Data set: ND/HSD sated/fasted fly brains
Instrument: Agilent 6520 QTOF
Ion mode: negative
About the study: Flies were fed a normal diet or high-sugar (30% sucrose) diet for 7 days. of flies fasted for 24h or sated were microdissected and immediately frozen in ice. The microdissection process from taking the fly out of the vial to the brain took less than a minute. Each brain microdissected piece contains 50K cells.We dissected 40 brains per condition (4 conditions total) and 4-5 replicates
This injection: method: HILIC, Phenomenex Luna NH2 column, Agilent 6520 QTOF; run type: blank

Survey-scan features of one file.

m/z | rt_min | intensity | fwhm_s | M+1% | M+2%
656.792 | 18.75 | 2.1e3 | 39 | - | -
457.832 | 18.75 | 2.0e3 | 64 | - | -
291.084 | 18.77 | 6.7e4 | 9 | 12 | 3
474.842 | 18.77 | 1.5e4 | 62 | 36 | 29
578.816 | 18.77 | 3.7e3 | 44 | 53 | 34
473.845 | 18.77 | 3.6e3 | 69 | - | -
351.012 | 18.77 | 3.0e3 | 9 | - | -
577.819 | 18.77 | 1.9e3 | 38 | - | -
500.839 | 18.77 | 1.8e3 | 73 | - | -
596.805 | 18.77 | 1.3e3 | 30 | 42 | -
518.849 | 18.79 | 3.6e3 | 59 | 40 | 30
458.830 | 18.79 | 1.5e3 | 70 | 37 | -
247.093 | 18.79 | 1.4e3 | 7 | - | -
456.832 | 18.80 | 5.0e3 | 74 | - | -
315.045 | 18.84 | 1.8e3 | 11 | - | -
638.782 | 18.84 | 1.7e3 | 40 | - | -
318.888 | 18.84 | 1.3e3 | 37 | - | -
344.006 | 18.85 | 9.5e3 | 10 | 14 | 5
395.868 | 18.87 | 4.1e3 | 97 | - | -
370.869 | 18.89 | 4.0e3 | 147 | - | -
536.808 | 18.89 | 2.4e3 | 65 | 41 | 22
430.835 | 18.92 | 2.0e3 | 92 | - | -
335.902 | 18.94 | 4.6e3 | 100 | - | -
398.863 | 18.94 | 4.5e3 | 79 | - | -
352.858 | 18.94 | 4.2e3 | 107 | - | -
274.881 | 18.94 | 2.6e3 | 86 | - | -
594.776 | 18.94 | 2.1e3 | 68 | - | -
490.802 | 18.94 | 1.7e3 | 73 | - | -
336.898 | 18.95 | 1.8e4 | 100 | 27 | -
292.891 | 18.95 | 1.0e4 | 226 | - | -
477.838 | 18.95 | 1.3e3 | 28 | - | -
310.902 | 18.97 | 5.2e3 | 262 | 30 | 44
257.924 | 18.99 | 1.9e3 | 97 | - | -
173.078 | 18.99 | 1.4e3 | 10 | - | -
258.921 | 19.00 | 7.5e3 | 107 | - | -
412.825 | 19.02 | 4.1e3 | 85 | - | -
210.930 | 19.02 | 3.1e3 | 8 | - | -
236.989 | 19.02 | 1.5e3 | 10 | - | -
133.014 | 19.04 | 3.3e3 | 9 | - | -
116.963 | 19.04 | 2.2e3 | 39 | - | -
150.936 | 19.04 | 1.6e3 | 44 | - | -
294.888 | 19.05 | 2.1e3 | 57 | - | -
137.028 | 19.05 | 1.4e3 | 8 | - | -
338.897 | 19.12 | 3.5e3 | 99 | - | -
440.872 | 19.12 | 2.9e3 | 83 | 35 | -
312.902 | 19.12 | 2.6e3 | 21 | - | -
194.938 | 19.12 | 2.3e3 | 19 | - | -
272.883 | 19.12 | 1.6e3 | 53 | - | -
265.043 | 19.14 | 3.0e3 | 11 | - | -
259.021 | 19.14 | 2.7e3 | 12 | - | -
536.805 | 19.14 | 1.8e3 | 11 | - | -
272.880 | 19.14 | 1.4e3 | 8 | - | -
265.041 | 19.15 | 3.3e3 | 12 | - | -
194.906 | 19.15 | 2.6e3 | 32 | - | -
293.891 | 19.17 | 2.5e3 | 226 | - | -
196.904 | 19.17 | 1.6e3 | 10 | - | -
347.002 | 19.17 | 1.4e3 | 7 | - | -
254.911 | 19.24 | 1.5e3 | 9 | - | -
252.916 | 19.25 | 7.2e3 | 8 | - | -
348.903 | 19.25 | 5.8e3 | 10 | - | -
330.896 | 19.25 | 3.0e3 | 8 | 20 | 25
426.880 | 19.27 | 4.4e3 | 11 | 23 | 28
96.961 | 19.27 | 2.3e3 | 10 | - | -
408.871 | 19.27 | 1.6e3 | 11 | - | -
504.857 | 19.27 | 1.3e3 | 14 | - | -
259.921 | 19.30 | 1.6e3 | 66 | - | -
311.904 | 19.30 | 1.4e3 | 20 | - | -
365.929 | 19.32 | 1.5e3 | 13 | - | -
288.950 | 19.34 | 8.6e3 | 8 | - | -
287.951 | 19.34 | 2.3e3 | 11 | - | -
198.954 | 19.34 | 2.1e3 | 16 | - | -
366.926 | 19.35 | 5.0e3 | 11 | 24 | 17
444.903 | 19.35 | 3.5e3 | 9 | 26 | 21
156.946 | 19.37 | 3.4e3 | 58 | - | -
270.882 | 19.42 | 1.4e3 | 64 | - | -
210.927 | 19.44 | 3.3e3 | 46 | - | -
286.912 | 19.45 | 5.1e3 | 19 | - | -
274.881 | 19.47 | 2.1e3 | 14 | - | -
594.777 | 19.47 | 1.4e3 | 16 | - | -
312.897 | 19.49 | 2.6e3 | 13 | 29 | -
214.913 | 19.49 | 2.0e3 | 9 | - | -
248.972 | 19.49 | 1.7e3 | 37 | - | -
150.938 | 19.49 | 1.3e3 | 26 | - | -
957.970 | 19.50 | 3.5e3 | 10 | 17 | -
255.233 | 19.50 | 2.0e3 | 52 | - | -
956.976 | 19.50 | 2.0e3 | 7 | - | -
176.929 | 19.54 | 1.4e3 | 16 | - | -
346.056 | 19.55 | 3.2e3 | 8 | - | -
194.938 | 19.55 | 2.5e3 | 38 | - | -
291.086 | 19.55 | 1.9e3 | 10 | - | -
880.022 | 19.62 | 2.5e3 | 138 | - | -
1000.925 | 19.62 | 1.9e3 | 106 | - | -
123.035 | 19.72 | 3.0e3 | 23 | - | -
291.083 | 19.74 | 3.8e3 | 22 | - | -
77.040 | 19.75 | 2.2e4 | 24 | - | -
353.027 | 19.75 | 1.7e3 | 17 | - | -
165.019 | 19.77 | 3.1e5 | 25 | 9 | 2
174.955 | 19.79 | 1.2e4 | 484 | - | -
202.974 | 19.79 | 2.4e3 | 20 | - | -
121.030 | 19.80 | 3.5e5 | 25 | 8 | -
